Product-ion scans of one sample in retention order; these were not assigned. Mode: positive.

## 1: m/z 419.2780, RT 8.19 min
111.080=2 | 136.079=1 | 142.061=1 |
151.932=1 | 152.062=1 | 153.127=1 |
171.062=2 | 173.094=1 | 194.820=1 |
195.103=1 | 199.094=1 | 200.101=2 |
209.190=15 | 210.137=1 | 210.194=5 |
211.174=2 | 251.100=1 | 293.142=1 |
294.139=1 | 303.194=1 | 305.214=1 |
317.229=1 | 333.167=2 | 334.171=2 |
335.165=1 | 363.143=1 | 401.256=1 |
417.208=2 | 419.278=100

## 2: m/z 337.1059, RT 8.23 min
120.088=4 | 122.991=3 | 137.085=2 |
149.130=2 | 164.146=2 | 167.017=4 |
223.203=2 | 229.125=3 | 249.152=3 |
265.169=2 | 267.049=3 | 293.169=3 |
293.760=3 | 294.169=2 | 314.167=3 |
315.181=3 | 317.249=2 | 318.255=3 |
319.269=2 | 320.237=2 | 321.282=6 |
326.190=3 | 335.186=6 | 335.260=6 |
337.106=100

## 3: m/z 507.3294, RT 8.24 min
110.034=4 | 124.997=3 | 155.065=5 |
156.075=3 | 184.076=3 | 223.206=54 |
224.214=7 | 230.121=4 | 231.212=4 |
245.186=10 | 247.098=3 | 249.104=3 |
249.153=2 | 261.111=4 | 270.277=4 |
271.152=4 | 281.246=3 | 283.164=6 |
283.212=3 | 284.167=3 | 285.184=2 |
287.194=4 | 289.217=3 | 299.162=3 |
301.140=8 | 301.214=5 | 317.254=4 |
353.300=4 | 365.702=4 | 366.178=3 |
367.319=5 | 382.195=4 | 395.264=3 |
403.767=4 | 507.330=100

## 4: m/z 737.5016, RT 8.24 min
184.073=28 | 216.189=9 | 303.098=9 |
313.152=8 | 333.169=11 | 337.104=10 |
375.255=12 | 408.257=6 | 419.192=6 |
437.263=6 | 439.207=6 | 452.346=8 |
453.346=6 | 481.285=5 | 481.348=10 |
489.225=8 | 572.703=9 | 737.503=100

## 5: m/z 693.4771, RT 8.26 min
107.976=8 | 149.019=8 | 184.073=39 |
311.243=11 | 323.243=8 | 337.103=11 |
345.236=6 | 355.203=7 | 380.258=8 |
381.335=7 | 405.197=7 | 405.269=6 |
413.262=16 | 417.209=5 | 425.268=6 |
461.266=6 | 468.316=6 | 509.274=8 |
645.422=7 | 690.430=9 | 691.429=9 |
693.474=100

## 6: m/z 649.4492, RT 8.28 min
184.075=27 | 257.126=4 | 307.107=4 |
321.237=3 | 333.167=9 | 335.181=3 |
337.105=22 | 338.106=11 | 339.194=3 |
341.213=5 | 343.224=6 | 345.237=3 |
347.263=3 | 349.176=3 | 352.195=3 |
363.202=4 | 364.157=4 | 365.141=6 |
365.216=4 | 366.181=4 | 369.249=5 |
370.112=4 | 373.274=4 | 375.232=3 |
385.224=3 | 401.224=3 | 407.753=5 |
416.790=5 | 419.269=3 | 456.193=3 |
465.315=3 | 503.360=4 | 526.741=5 |
565.316=4 | 635.343=4 | 649.448=100

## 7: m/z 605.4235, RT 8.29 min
112.993=6 | 184.073=18 | 277.116=9 |
283.262=5 | 284.271=6 | 293.171=4 |
295.192=4 | 300.838=6 | 301.141=9 |
303.225=5 | 305.253=5 | 309.238=4 |
310.267=5 | 316.258=4 | 317.171=4 |
321.256=6 | 323.249=5 | 326.351=5 |
331.267=10 | 333.174=15 | 334.170=4 |
337.106=14 | 338.106=6 | 339.215=7 |
349.175=4 | 358.231=6 | 365.131=6 |
366.135=4 | 591.429=4 | 605.424=100

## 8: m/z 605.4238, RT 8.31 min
134.104=3 | 163.111=3 | 184.075=13 |
185.078=3 | 188.119=3 | 233.190=4 |
247.238=4 | 263.186=3 | 279.229=3 |
284.262=3 | 293.247=3 | 297.241=7 |
301.138=4 | 305.248=4 | 309.276=6 |
317.212=4 | 319.221=5 | 321.242=5 |
321.274=4 | 323.258=7 | 324.258=5 |
327.235=3 | 333.168=3 | 337.102=6 |
339.211=8 | 341.264=4 | 349.278=4 |
359.200=4 | 379.203=3 | 381.217=3 |
381.299=3 | 435.191=3 | 440.211=3 |
537.227=3 | 587.408=3 | 605.422=100

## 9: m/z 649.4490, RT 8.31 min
68.991=9 | 184.073=18 | 261.257=8 |
327.227=6 | 330.211=8 | 333.164=5 |
337.106=46 | 337.217=5 | 338.111=13 |
339.125=6 | 341.273=10 | 346.232=7 |
349.175=12 | 351.293=6 | 365.129=5 |
376.250=5 | 377.244=6 | 402.248=5 |
414.259=6 | 425.220=6 | 458.764=9 |
467.727=9 | 493.294=8 | 540.333=8 |
645.505=6 | 646.416=7 | 647.418=6 |
649.447=100

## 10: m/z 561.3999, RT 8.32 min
156.076=4 | 184.072=3 | 262.183=4 |
271.159=3 | 287.174=4 | 289.228=3 |
293.242=2 | 294.274=3 | 297.240=6 |
298.240=3 | 309.274=5 | 311.255=3 |
315.119=3 | 317.182=3 | 321.242=5 |
323.213=3 | 323.252=5 | 333.170=7 |
337.107=5 | 338.114=5 | 349.176=4 |
353.214=4 | 355.180=3 | 365.200=4 |
445.348=4 | 505.358=2 | 543.380=5 |
561.398=100

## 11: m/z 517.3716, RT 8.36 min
164.865=2 | 171.064=3 | 181.083=2 |
184.073=2 | 197.103=3 | 210.161=2 |
213.839=3 | 223.207=12 | 235.172=5 |
241.219=2 | 252.899=2 | 260.191=2 |
267.195=2 | 292.265=9 | 293.173=3 |
293.250=14 | 294.233=3 | 294.277=2 |
295.229=6 | 295.257=3 | 297.241=100 |
298.245=14 | 299.167=2 | 299.246=4 |
309.273=3 | 311.259=2 | 395.170=3 |
408.786=2 | 427.293=2 | 434.519=2 |
475.268=2 | 481.510=3 | 499.348=3 |
499.595=3 | 515.365=2 | 517.373=80

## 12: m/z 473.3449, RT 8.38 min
139.109=3 | 149.107=3 | 186.111=4 |
191.085=3 | 193.121=2 | 208.139=3 |
223.206=11 | 224.206=2 | 237.225=3 |
245.188=10 | 246.197=4 | 249.183=13 |
250.213=5 | 251.199=3 | 253.152=5 |
253.215=12 | 254.217=5 | 255.173=2 |
260.197=4 | 271.268=3 | 303.186=2 |
315.181=4 | 354.801=3 | 355.289=2 |
356.305=3 | 361.268=3 | 362.791=4 |
370.279=5 | 370.782=5 | 373.189=3 |
373.224=2 | 387.248=3 | 411.206=3 |
452.376=3 | 471.304=3 | 473.345=100

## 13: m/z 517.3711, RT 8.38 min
125.095=3 | 165.094=3 | 184.072=5 |
184.093=4 | 200.099=3 | 206.073=4 |
223.208=9 | 233.184=4 | 239.148=3 |
270.285=3 | 277.199=4 | 279.187=3 |
287.174=3 | 292.264=15 | 293.178=3 |
293.249=13 | 294.166=4 | 294.211=3 |
294.278=11 | 295.228=5 | 295.280=4 |
296.287=4 | 296.985=3 | 297.099=3 |
297.179=3 | 297.241=100 | 298.244=18 |
299.169=4 | 299.245=7 | 309.194=5 |
309.221=3 | 350.190=4 | 363.765=4 |
399.288=4 | 457.241=4 | 517.370=49

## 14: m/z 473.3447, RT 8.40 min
67.938=6 | 111.040=8 | 134.110=6 |
143.087=5 | 161.065=4 | 161.138=6 |
179.077=5 | 186.078=5 | 199.112=7 |
207.060=5 | 209.154=5 | 223.202=11 |
225.072=13 | 230.057=6 | 239.209=4 |
245.189=12 | 246.187=10 | 248.205=4 |
250.182=7 | 253.214=14 | 254.226=4 |
267.196=8 | 268.192=4 | 295.147=4 |
302.208=6 | 307.213=4 | 315.177=5 |
361.280=7 | 363.290=7 | 364.653=7 |
452.261=6 | 455.328=7 | 470.339=4 |
471.228=4 | 473.342=100

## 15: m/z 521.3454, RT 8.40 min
171.999=7 | 181.093=7 | 184.074=16 |
193.044=7 | 212.155=8 | 223.206=24 |
224.215=11 | 235.167=6 | 237.186=5 |
239.203=6 | 245.192=7 | 267.078=7 |
281.243=8 | 293.167=9 | 297.240=100 |
298.242=22 | 299.159=5 | 299.245=10 |
301.141=34 | 301.214=6 | 302.145=11 |
302.211=5 | 309.279=5 | 311.203=7 |
311.257=10 | 349.216=6 | 357.191=5 |
382.177=6 | 393.333=8 | 413.738=7 |
499.264=5 | 519.327=5 | 521.344=98

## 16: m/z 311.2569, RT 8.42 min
125.053=8 | 137.059=5 | 145.098=9 |
153.053=11 | 174.071=7 | 179.142=4 |
191.105=10 | 209.118=20 | 210.118=6 |
215.067=6 | 237.116=40 | 255.121=12 |
265.191=4 | 269.147=4 | 269.185=5 |
282.702=7 | 288.193=6 | 289.176=5 |
291.270=13 | 292.269=8 | 293.248=9 |
295.067=7 | 309.201=14 | 309.241=17 |
309.276=18 | 311.257=100

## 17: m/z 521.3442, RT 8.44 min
104.108=3 | 125.998=3 | 193.196=5 |
209.193=5 | 223.204=14 | 239.200=8 |
281.156=2 | 297.240=100 | 298.243=18 |
299.170=3 | 299.250=3 | 301.140=4 |
301.207=2 | 303.231=2 | 381.188=3 |
390.781=3 | 418.240=4 | 420.342=4 |
421.197=2 | 460.300=2 | 505.316=3 |
518.368=2 | 519.294=2 | 519.337=5 |
519.816=3 | 521.344=37

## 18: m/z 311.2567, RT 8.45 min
109.099=5 | 111.050=7 | 117.005=7 |
153.060=5 | 166.116=7 | 181.120=6 |
209.115=24 | 237.112=13 | 238.115=6 |
255.122=8 | 271.161=7 | 279.781=8 |
291.270=5 | 293.173=9 | 293.238=5 |
309.127=8 | 309.165=7 | 309.201=17 |
309.238=17 | 309.279=5 | 311.256=100

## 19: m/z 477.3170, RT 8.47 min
109.103=10 | 183.138=25 | 184.073=8 |
184.144=6 | 186.091=4 | 199.121=5 |
206.096=3 | 221.190=4 | 223.206=11 |
239.201=100 | 240.205=24 | 241.217=4 |
245.185=9 | 245.220=6 | 247.143=4 |
249.185=4 | 253.212=13 | 256.261=5 |
257.185=7 | 263.202=5 | 368.232=5 |
370.279=4 | 441.336=6 | 474.331=4 |
475.301=9 | 475.339=6 | 477.320=44

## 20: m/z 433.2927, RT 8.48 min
135.117=7 | 157.084=7 | 195.175=14 |
209.193=6 | 220.176=8 | 223.206=24 |
224.207=7 | 225.217=6 | 239.200=16 |
331.221=7 | 412.328=6 | 415.225=8 |
415.837=9 | 417.310=9 | 430.322=10 |
431.320=12 | 433.291=100

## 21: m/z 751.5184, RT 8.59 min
184.073=26 | 185.082=6 | 311.254=8 |
355.274=5 | 361.268=5 | 391.278=5 |
437.284=5 | 455.281=5 | 462.282=6 |
463.280=5 | 465.294=7 | 483.733=9 |
491.377=7 | 570.454=5 | 571.463=6 |
613.546=5 | 724.477=5 | 748.569=5 |
749.616=10 | 751.515=100

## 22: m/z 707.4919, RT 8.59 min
124.998=10 | 175.151=8 | 184.072=31 |
204.088=7 | 287.134=6 | 303.232=5 |
311.261=14 | 337.102=5 | 397.242=10 |
399.222=6 | 411.343=8 | 419.214=5 |
420.238=6 | 421.234=12 | 563.522=5 |
705.316=7 | 707.489=100

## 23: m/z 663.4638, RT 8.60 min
184.075=26 | 195.061=8 | 255.231=5 |
311.254=22 | 312.260=15 | 329.142=8 |
333.165=7 | 337.104=7 | 343.259=5 |
349.178=5 | 355.287=11 | 374.244=6 |
375.231=5 | 376.255=6 | 377.219=9 |
377.288=5 | 388.244=10 | 390.262=5 |
496.262=8 | 563.495=6 | 655.222=8 |
661.404=6 | 663.459=100

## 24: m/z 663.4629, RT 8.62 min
184.074=21 | 311.255=20 | 312.268=3 |
323.141=4 | 325.279=5 | 337.104=4 |
345.362=3 | 355.290=6 | 365.141=3 |
375.283=4 | 376.270=3 | 388.244=5 |
395.736=5 | 579.397=3 | 634.424=4 |
643.508=4 | 660.545=4 | 663.464=100

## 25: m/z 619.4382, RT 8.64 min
156.138=8 | 184.077=15 | 209.108=7 |
210.121=7 | 290.192=7 | 302.201=6 |
304.887=6 | 305.207=9 | 311.255=52 |
312.259=23 | 313.213=4 | 317.234=7 |
329.119=5 | 333.170=28 | 334.168=5 |
335.134=7 | 335.253=5 | 337.107=13 |
338.110=7 | 373.229=7 | 399.213=7 |
472.748=7 | 503.845=7 | 617.350=5 |
619.440=100

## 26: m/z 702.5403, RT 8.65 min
46.054=24 | 109.014=15 | 184.070=65 |
294.286=25 | 311.195=15 | 311.254=88 |
312.262=18 | 325.272=18 | 337.099=66 |
338.109=27 | 341.277=15 | 363.289=15 |
365.131=21 | 388.247=80 | 392.294=23 |
397.256=31 | 399.206=15 | 413.234=45 |
413.268=18 | 415.249=39 | 415.294=16 |
431.203=17 | 564.540=15 | 685.505=17 |
699.301=16 | 702.533=100

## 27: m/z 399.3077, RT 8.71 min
128.065=8 | 184.070=10 | 213.058=8 |
237.150=9 | 273.105=6 | 283.242=8 |
299.128=7 | 311.292=5 | 365.321=5 |
373.264=8 | 377.185=7 | 383.229=9 |
397.179=8 | 397.227=6 | 399.307=100

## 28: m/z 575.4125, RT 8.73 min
232.165=2 | 289.270=3 | 297.245=2 |
311.258=10 | 312.261=5 | 319.225=2 |
337.117=4 | 338.102=2 | 413.234=2 |
572.399=2 | 573.371=2 | 575.413=100

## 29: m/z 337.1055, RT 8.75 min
93.070=6 | 107.086=7 | 135.139=8 |
138.091=6 | 191.182=6 | 219.210=6 |
278.174=7 | 279.233=5 | 289.275=8 |
294.169=5 | 295.303=11 | 317.240=6 |
319.300=8 | 320.294=17 | 321.279=12 |
321.310=9 | 326.783=8 | 335.175=13 |
335.213=10 | 335.255=12 | 335.297=9 |
337.105=100

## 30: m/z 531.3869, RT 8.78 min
147.120=1 | 149.132=1 | 179.076=1 |
184.073=1 | 223.201=2 | 237.220=1 |
246.192=1 | 271.160=1 | 271.207=1 |
279.225=1 | 289.285=2 | 290.211=1 |
293.240=2 | 294.285=2 | 295.200=2 |
297.237=2 | 307.215=1 | 311.256=10 |
312.257=2 | 333.157=2 | 457.249=2 |
529.317=2 | 531.386=100

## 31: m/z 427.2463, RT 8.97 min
151.146=4 | 161.118=5 | 163.126=5 |
165.103=5 | 166.104=5 | 184.075=4 |
197.228=5 | 199.151=5 | 217.197=4 |
220.141=5 | 237.218=9 | 249.185=8 |
251.188=4 | 293.178=5 | 299.230=5 |
301.146=4 | 311.237=6 | 315.124=6 |
333.259=4 | 389.247=4 | 393.334=4 |
397.317=4 | 411.249=5 | 425.271=5 |
425.311=12 | 427.248=100

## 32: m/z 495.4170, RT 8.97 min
141.125=2 | 237.225=10 | 238.222=1 |
251.095=1 | 257.119=1 | 257.189=2 |
258.193=2 | 259.205=100 | 259.720=1 |
260.205=22 | 261.111=2 | 261.188=2 |
261.210=4 | 263.068=1 | 271.210=1 |
277.213=6 | 295.165=1 | 300.222=1 |
323.206=2 | 397.189=2 | 433.271=2 |
460.390=2 | 493.284=2

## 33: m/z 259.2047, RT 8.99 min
91.054=6 | 105.072=6 | 117.071=9 |
119.088=7 | 131.089=7 | 135.082=7 |
145.101=5 | 147.119=5 | 149.114=8 |
158.107=5 | 162.107=5 | 163.075=5 |
163.113=5 | 171.119=8 | 172.126=7 |
173.134=6 | 174.105=7 | 181.063=5 |
185.137=5 | 187.120=6 | 199.135=7 |
205.162=5 | 219.167=6 | 221.190=5 |
221.225=4 | 226.153=7 | 239.206=7 |
243.203=7 | 256.271=6 | 257.188=7 |
257.266=17 | 259.204=100

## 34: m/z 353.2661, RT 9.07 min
105.072=8 | 107.091=5 | 111.114=5 |
116.105=12 | 116.878=6 | 135.118=8 |
218.144=6 | 237.213=5 | 240.233=5 |
249.183=6 | 268.260=5 | 295.283=4 |
303.310=9 | 311.197=5 | 313.290=6 |
314.295=5 | 315.286=5 | 321.318=14 |
331.300=28 | 332.303=10 | 334.287=4 |
335.174=5 | 335.300=7 | 338.341=100 |
339.350=5 | 351.255=7 | 351.289=6

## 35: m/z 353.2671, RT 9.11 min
111.066=4 | 135.115=7 | 139.078=6 |
143.088=8 | 153.124=5 | 175.159=6 |
182.163=10 | 207.162=6 | 212.200=5 |
238.089=6 | 240.237=6 | 285.263=7 |
295.292=6 | 296.336=7 | 313.215=4 |
313.291=18 | 321.320=6 | 331.304=26 |
332.307=9 | 334.329=5 | 338.344=67 |
339.342=8 | 349.322=8 | 351.232=8 |
351.289=9 | 353.267=100

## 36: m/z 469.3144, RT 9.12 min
119.086=7 | 153.131=7 | 167.146=7 |
184.073=6 | 194.134=7 | 219.204=6 |
231.169=7 | 232.170=6 | 233.084=6 |
235.210=7 | 237.221=35 | 249.183=7 |
255.232=10 | 259.202=22 | 260.201=14 |
261.235=5 | 303.226=11 | 310.152=5 |
353.269=8 | 368.812=8 | 417.242=6 |
451.323=7 | 453.281=7 | 467.315=12 |
469.313=100

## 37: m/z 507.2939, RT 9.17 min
149.133=7 | 151.074=7 | 152.081=6 |
159.011=7 | 223.154=6 | 223.205=10 |
240.752=7 | 249.218=10 | 251.240=23 |
256.273=5 | 257.180=5 | 259.170=5 |
259.202=45 | 260.211=19 | 261.122=6 |
261.187=5 | 261.218=8 | 270.274=5 |
271.196=10 | 273.218=100 | 274.220=9 |
277.210=14 | 283.211=7 | 289.219=6 |
291.226=13 | 335.156=7 | 337.324=7 |
395.157=7 | 465.257=7 | 467.291=4 |
475.287=9 | 504.380=5 | 505.300=10 |
505.331=16 | 507.292=19

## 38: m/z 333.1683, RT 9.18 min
47.939=7 | 149.029=5 | 149.060=16 |
159.119=5 | 273.219=26 | 274.225=6 |
290.216=11 | 297.258=9 | 313.273=5 |
317.286=9 | 331.162=5 | 331.223=44 |
331.261=20 | 333.167=100

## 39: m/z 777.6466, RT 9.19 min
125.001=6 | 168.078=77 | 169.077=5 |
175.145=6 | 184.074=100 | 185.075=19 |
255.202=8 | 291.229=5 | 333.178=7 |
335.291=5 | 446.733=7 | 461.265=5 |
495.275=5 | 499.363=7 | 517.389=5 |
544.469=5 | 590.558=5 | 591.568=22 |
592.555=7 | 597.534=8 | 724.515=7 |
759.535=5 | 777.644=34

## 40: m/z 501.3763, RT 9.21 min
121.100=7 | 151.083=8 | 155.109=7 |
166.902=6 | 179.070=6 | 195.169=8 |
208.140=6 | 209.038=7 | 211.166=6 |
223.204=9 | 235.165=5 | 237.145=5 |
237.224=11 | 249.221=7 | 250.228=6 |
251.119=7 | 251.238=100 | 252.200=5 |
252.240=16 | 253.221=6 | 253.248=9 |
260.717=6 | 267.231=5 | 269.150=4 |
380.212=6 | 411.255=6 | 483.290=4 |
498.328=4 | 499.303=4 | 501.378=75

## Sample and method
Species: Tunicata
MS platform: Bruker Maxis qTOF
Preparation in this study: Tunicate extracts analysed on a Bruker Maxis qTOF mass spectrometer.
Sample: setting: South Africa marine collection; method: Bruker Maxis qTOF; material: tunicate extract
Data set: South African Tunicate Collection
Tags: Tunicates
Repository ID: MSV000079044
